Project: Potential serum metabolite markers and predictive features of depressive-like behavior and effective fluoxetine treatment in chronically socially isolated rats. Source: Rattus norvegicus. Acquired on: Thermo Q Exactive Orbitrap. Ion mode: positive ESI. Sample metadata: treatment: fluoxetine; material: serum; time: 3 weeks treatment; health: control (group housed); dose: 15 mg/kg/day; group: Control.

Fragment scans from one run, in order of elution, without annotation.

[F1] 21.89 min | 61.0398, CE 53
(54.626,1)
(61.040,100)

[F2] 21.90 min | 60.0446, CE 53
(60.045,23)
(60.056,100)
(60.081,27)

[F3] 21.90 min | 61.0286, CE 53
(52.585,84)
(55.484,100)
(57.895,91)

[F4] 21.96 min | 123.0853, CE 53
(59.037,19)
(80.050,73)
(81.053,25)
(96.045,100)

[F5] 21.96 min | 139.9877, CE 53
(59.630,73)
(98.984,100)
(100.444,78)
(103.081,70)
(124.542,75)
(128.302,77)

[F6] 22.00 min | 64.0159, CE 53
(53.607,77)
(53.813,80)
(58.066,100)
(64.019,83)

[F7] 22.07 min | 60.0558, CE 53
(60.045,22)
(60.056,100)
(60.081,27)

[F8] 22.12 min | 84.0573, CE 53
(56.050,100)

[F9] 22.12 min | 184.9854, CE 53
(52.824,35)
(61.928,100)
(64.596,35)
(77.287,41)
(79.781,38)
(81.632,43)
(115.706,37)
(120.966,53)

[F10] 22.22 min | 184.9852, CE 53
(52.675,46)
(61.138,53)
(61.229,59)
(63.928,100)
(67.136,59)
(84.399,54)
(103.286,60)
(107.720,59)
(111.402,63)
(120.307,63)
(131.824,67)
(136.990,59)
(137.569,62)

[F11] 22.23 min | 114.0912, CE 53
(68.050,13)
(114.092,100)

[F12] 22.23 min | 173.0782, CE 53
(55.434,56)
(57.180,60)
(61.754,66)
(77.314,65)
(86.097,100)
(97.471,66)
(103.144,62)
(103.801,70)
(155.420,73)
